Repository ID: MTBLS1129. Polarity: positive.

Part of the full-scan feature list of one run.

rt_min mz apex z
6.17 301.636 1.3e4 2
6.17 295.193 9.0e3 -
6.17 586.306 6.3e3 -
6.17 502.346 5.7e3 1
6.18 280.170 1.1e4 2
6.18 474.355 9.1e3 1
6.18 318.118 6.3e3 -
6.18 277.154 5.3e3 -
6.20 257.210 8.3e3 -
6.20 414.335 8.5e3 1
6.20 332.330 6.3e3 1
6.22 480.310 1.2e4 1
6.22 339.291 8.5e3 -
6.22 99.513 6.4e3 -
6.22 272.933 6.2e3 -
6.22 398.326 6.0e3 1
6.22 91.505 6.1e3 -
6.23 90.507 1.5e4 -
6.23 255.942 8.9e3 -
6.23 124.086 3.3e4 -
6.23 81.521 2.6e4 -
6.23 303.231 1.0e4 1
6.23 125.085 5.1e3 -
6.24 504.307 2.5e4 1
6.24 605.548 5.3e3 1
6.24 340.660 1.4e4 2
6.24 337.275 8.4e3 1
6.25 340.657 1.3e4 2
6.25 796.534 1.2e4 1
6.25 680.304 5.3e3 1
6.25 292.656 2.7e4 2
6.25 390.333 7.0e3 1
6.25 250.627 5.2e3 -
6.26 319.652 1.3e4 2
6.26 270.212 1.1e4 -
6.26 279.096 1.0e4 -
6.26 390.337 7.8e3 1
6.26 638.296 5.8e3 -
6.26 560.225 5.6e3 -
6.26 291.252 2.6e4 1
6.26 336.309 2.2e4 -
6.26 725.551 1.5e4 1
6.26 782.567 1.4e4 1
6.26 622.327 6.8e3 1
6.26 780.544 5.9e3 -
6.26 380.333 5.0e3 -
6.27 255.631 3.1e4 -
6.27 538.246 2.1e4 1
6.27 757.467 1.2e4 -
6.27 782.558 1.1e4 1
6.27 151.096 7.4e3 -
6.27 467.208 6.0e3 -
6.27 454.788 3.7e4 -
6.27 357.260 3.1e4 1
6.27 490.222 2.3e4 1
6.27 335.278 2.2e4 -
6.27 450.356 2.0e4 1
6.27 247.637 1.0e4 2
6.27 555.237 9.9e3 -
6.27 465.276 8.7e3 2
6.27 474.263 8.6e3 -
6.27 436.496 8.1e3 -
6.27 329.211 5.7e3 -
6.27 476.497 5.5e3 -
6.27 718.875 5.3e3 -
6.27 375.202 5.1e3 -
6.28 945.516 3.5e4 1
6.28 282.281 2.3e4 1
6.28 433.231 1.9e4 1
6.28 259.150 1.4e4 -
6.28 472.212 1.3e4 -
6.28 907.570 1.2e4 1
6.28 492.734 8.9e3 -
6.28 510.213 8.5e3 -
6.28 431.185 7.7e3 -
6.28 704.572 7.2e3 -
6.28 929.546 6.8e3 1
6.28 713.441 3.3e4 1
6.28 314.278 2.8e4 1
6.28 513.767 1.2e4 -
6.28 739.897 1.2e4 2
6.28 474.750 7.0e3 1
6.28 307.262 7.0e3 -
6.29 993.122 1.5e4 -
6.29 752.938 1.5e4 2
6.29 472.769 1.4e4 -
6.29 505.276 1.2e4 -
6.29 463.763 1.1e4 2
6.29 494.518 8.7e3 -
6.29 988.071 7.5e3 -
6.29 540.308 6.8e3 -
6.29 994.113 6.4e3 -
6.29 342.511 5.4e3 3
6.29 486.298 3.6e4 2
6.29 971.591 1.5e4 1
6.29 982.126 7.9e3 2
6.29 647.431 7.1e3 -
6.29 792.932 7.1e3 -
6.30 444.367 3.3e4 1
6.30 535.296 3.0e4 -
6.30 177.957 2.0e4 -
6.30 482.737 1.4e4 2
6.30 989.592 1.2e4 -
6.30 792.416 8.0e3 -
6.30 981.628 7.0e3 2
6.30 760.925 6.9e3 2
6.31 500.675 3.5e4 -
6.31 500.853 3.2e4 -
6.31 502.104 3.0e4 -
6.31 503.281 2.0e4 -
6.31 499.471 2.0e4 -
6.31 771.960 1.3e4 2
6.31 992.237 1.2e4 -
6.31 291.618 8.3e3 2
6.31 159.948 7.9e3 -
6.31 685.390 7.5e3 -
6.31 140.543 7.2e3 -
6.31 837.837 5.7e3 3
6.31 267.943 3.3e4 -
6.31 564.314 2.4e4 1
6.31 289.177 2.2e4 2
6.31 499.576 1.9e4 -
6.31 517.311 1.8e4 2
6.31 351.201 1.4e4 3
6.31 297.147 1.3e4 -
6.31 277.665 1.3e4 2
6.31 374.188 1.3e4 2
6.31 763.258 1.1e4 2
6.31 521.638 1.0e4 3
6.31 997.670 9.3e3 1
6.31 268.318 9.2e3 2
6.31 926.513 9.2e3 1
6.31 599.689 8.8e3 -
6.31 805.962 8.8e3 2
6.31 603.408 8.3e3 -
6.31 516.047 8.0e3 -
6.31 772.956 7.8e3 2
6.31 641.359 7.6e3 -
6.31 566.292 7.2e3 -
6.31 990.113 7.1e3 -
6.31 730.401 6.6e3 2
6.31 564.771 6.3e3 -
6.31 478.553 5.8e3 -
6.31 681.751 5.5e3 3
6.31 314.028 5.5e3 -
6.31 290.176 5.1e3 -
6.32 259.658 3.4e4 2
6.32 258.643 2.0e4 -
6.32 525.300 2.0e4 2
6.32 557.798 1.5e4 2
6.32 522.794 1.3e4 1
6.32 534.790 1.2e4 1
6.32 342.337 1.2e4 1
6.32 485.779 1.0e4 -
6.32 148.533 8.0e3 -
6.32 557.286 8.0e3 -
6.32 275.634 7.5e3 -
6.32 796.967 7.3e3 -
6.32 336.220 6.9e3 -
6.32 296.057 5.9e3 -
6.32 143.952 5.7e3 -
6.32 507.548 5.5e3 -
6.32 502.285 2.6e4 -
6.32 565.782 1.2e4 1
6.32 543.271 8.0e3 2
6.32 482.312 7.3e3 -
6.32 641.370 7.1e3 -
6.32 136.931 6.9e3 -
6.32 298.142 5.7e3 -
6.32 564.777 5.3e3 -
6.33 765.975 3.1e4 2
6.33 518.732 1.7e4 -
6.33 536.296 1.1e4 -
6.33 805.458 1.1e4 1
6.33 602.273 8.2e3 -
6.33 775.980 2.4e4 2
6.33 797.474 1.3e4 2
6.33 788.982 7.9e3 2
6.34 597.278 3.7e4 1
6.34 318.618 9.3e3 -
6.34 318.117 8.2e3 -
6.34 779.492 5.9e3 -
6.34 435.306 5.5e3 2
6.34 301.635 1.9e4 2
6.34 240.099 1.3e4 -
6.34 559.384 1.2e4 -
6.34 586.303 8.7e3 -
6.34 504.346 7.4e3 -
6.34 553.794 6.3e3 2
6.34 299.167 5.4e3 -
6.35 522.589 3.3e4 -
6.35 332.330 2.8e4 1
6.35 595.274 9.2e3 -
6.35 521.331 6.7e3 -
6.35 604.437 6.6e3 -
6.35 603.294 2.0e4 1
6.35 606.307 1.5e4 1
6.35 272.666 1.1e4 2
6.35 400.705 9.0e3 -
6.35 306.127 7.1e3 -
6.36 555.292 1.1e4 -
6.36 422.322 1.1e4 1
6.36 532.619 5.9e3 -
6.36 399.249 3.5e4 -
6.36 471.330 2.8e4 -
6.36 560.410 1.2e4 1
6.36 611.249 7.9e3 1
6.36 365.134 6.3e3 -
6.36 553.315 5.7e3 -
6.37 509.287 6.6e3 -
6.37 408.294 5.1e3 -
6.37 488.587 5.1e3 -
6.37 427.306 3.7e4 -
6.37 472.360 3.4e4 1
6.37 516.386 2.0e4 1
6.37 271.154 1.0e4 -
6.37 465.262 5.7e3 -
6.37 315.183 5.1e3 -
6.38 428.334 3.2e4 1
6.38 383.279 2.7e4 -
6.38 255.945 6.1e3 -
6.38 384.308 1.4e4 1
6.38 167.013 7.7e3 -
6.38 356.278 5.6e3 -
6.39 81.522 2.2e4 -
6.39 214.918 2.1e4 -
6.39 142.978 2.0e4 -
6.39 317.207 1.5e4 -
6.39 143.996 1.1e4 -
6.39 112.979 7.2e3 -
6.39 61.008 7.0e3 -
6.39 239.966 5.9e3 -
6.39 90.508 1.6e4 -
6.39 110.009 1.1e4 -
6.39 277.216 8.5e3 -
6.39 507.803 6.0e3 -
6.39 128.019 5.9e3 -
6.40 97.992 2.8e4 -
6.40 473.265 2.8e4 1
6.40 337.273 2.4e4 1
6.40 84.960 2.1e4 -
6.40 547.233 1.5e4 -
6.40 531.266 1.4e4 1
6.40 123.040 9.2e3 -
6.40 99.513 5.9e3 -
6.40 156.041 5.8e3 -
6.40 124.087 2.8e4 -
6.40 385.189 1.7e4 1
6.40 170.097 1.6e4 2
6.40 283.227 1.1e4 -
6.40 209.190 9.7e3 -
6.40 301.236 7.0e3 -
6.40 323.219 6.0e3 -
6.40 191.178 5.9e3 -
6.41 284.330 1.2e4 -
6.42 627.370 6.5e3 -
6.42 725.553 1.8e4 1
6.42 470.383 1.6e4 -
6.42 397.290 1.5e4 -
6.42 409.749 1.4e4 2
6.42 782.562 1.4e4 -
6.42 581.249 7.2e3 -
6.43 536.228 1.8e4 1
6.43 629.312 1.4e4 1
6.43 278.607 1.4e4 -
6.43 301.608 1.2e4 2
6.43 586.241 7.5e3 -
6.43 564.259 5.8e3 1
6.43 527.242 5.4e3 -
6.43 430.767 5.2e3 -
6.43 251.642 3.7e4 2
6.43 498.228 2.8e4 -
6.43 518.758 1.6e4 -
6.43 510.274 1.1e4 2
6.43 366.171 5.8e3 -
6.43 475.433 5.7e3 -
6.44 481.818 4.1e4 -
6.44 251.645 3.8e4 2
6.44 457.204 3.4e4 -
6.44 959.601 3.3e4 1
6.44 491.292 2.4e4 -
6.44 481.926 1.6e4 -
6.44 502.517 1.5e4 -
6.44 981.574 1.3e4 1
6.44 462.518 1.2e4 -
6.44 252.643 8.5e3 -
6.44 372.346 6.9e3 -
6.44 936.490 5.8e3 1
6.44 954.508 5.8e3 -
6.44 308.294 3.5e4 1
6.44 426.566 2.7e4 -
6.44 539.274 1.3e4 2
6.44 778.928 1.1e4 2
6.44 419.253 1.0e4 -
6.44 531.282 9.7e3 -
6.44 547.344 5.5e3 -
6.45 529.292 6.0e3 2
6.45 512.317 2.1e4 2
6.45 497.752 9.4e3 -
6.45 422.300 8.4e3 -
6.45 476.370 7.0e3 1
6.46 917.593 2.8e4 1
6.46 470.289 1.6e4 2
6.46 939.564 1.1e4 1
6.46 489.777 6.9e3 2
6.46 738.943 6.7e3 2
6.46 912.494 6.3e3 -
6.46 749.932 5.8e3 2
6.46 184.072 2.6e4 -
6.46 273.667 1.1e4 2
6.46 894.488 6.5e3 1
6.47 524.157 3.9e4 -
6.47 998.578 3.2e4 1
6.47 289.654 1.9e4 2
6.47 736.910 1.7e4 2
6.47 533.840 1.3e4 1
6.47 271.650 7.6e3 -
6.47 715.890 7.1e3 2
6.47 373.870 7.0e3 3
6.47 280.959 5.9e3 -
6.47 284.295 3.9e4 1
6.47 625.453 3.6e4 -
6.47 364.258 2.2e4 1
6.47 267.286 2.1e4 -
6.47 526.892 1.7e4 -
6.47 508.286 1.4e4 2
6.47 801.996 1.2e4 2
6.47 486.268 1.2e4 -
6.47 477.779 1.1e4 -
6.47 533.344 1.0e4 1
6.47 590.330 8.9e3 -
6.47 435.226 8.7e3 -
6.47 759.972 8.1e3 -
6.47 507.284 8.0e3 -
6.47 290.639 7.3e3 2
6.47 998.090 6.4e3 1
6.47 550.318 6.4e3 2
6.47 442.316 6.3e3 -
6.47 499.528 6.1e3 -
6.47 660.527 5.4e3 1
6.47 852.479 5.1e3 1
6.47 159.946 5.0e3 -
6.48 491.310 3.6e4 2
6.48 456.216 3.3e4 -
6.48 417.236 3.1e4 1
6.48 717.942 3.1e4 2
6.48 875.582 2.8e4 1
6.48 395.253 1.1e4 -
6.48 449.785 1.1e4 -
6.48 282.652 1.0e4 -
6.48 460.496 1.0e4 -
6.48 528.363 1.0e4 -
6.48 870.486 9.1e3 1
6.48 897.553 8.4e3 1
6.48 441.052 8.1e3 -
6.48 509.282 7.9e3 -
6.48 770.959 7.7e3 2
6.48 562.311 6.5e3 -
6.48 729.429 6.5e3 2
6.48 552.317 6.4e3 2
6.48 282.167 6.0e3 -
6.48 501.295 5.9e3 2
6.48 931.500 5.5e3 1
6.48 709.950 5.3e3 2
6.48 322.632 1.4e4 -
6.48 230.638 1.3e4 2
6.48 494.217 1.1e4 1
6.48 510.287 1.1e4 2
6.48 518.774 1.0e4 -
6.48 415.191 5.6e3 -
6.48 288.642 5.2e3 -
6.49 474.227 2.2e4 -
6.49 251.152 1.3e4 -
6.49 623.296 1.1e4 1
6.49 476.745 1.1e4 -
6.49 694.890 7.4e3 2
6.49 468.761 5.1e3 -
6.49 506.275 1.5e4 -
6.49 257.601 1.1e4 -
6.49 451.211 9.8e3 -
6.50 450.288 1.1e4 -
6.50 247.630 9.7e3 2
6.50 323.132 5.2e3 -
6.50 314.642 5.7e3 -
6.50 644.260 5.6e3 -
6.50 530.323 5.5e3 -
6.51 321.210 1.8e4 -
6.52 629.313 2.0e4 1
6.52 548.371 1.0e4 1
6.52 327.287 8.5e3 1
6.52 572.370 3.3e4 1
6.52 594.350 1.3e4 1
6.52 471.331 5.3e3 -
6.53 414.358 1.7e4 1
6.53 305.664 5.1e3 -
6.53 300.992 7.7e3 1
6.53 494.317 6.1e3 -
6.54 533.388 9.1e3 -
6.54 625.390 7.0e3 -
6.54 363.318 5.5e3 -
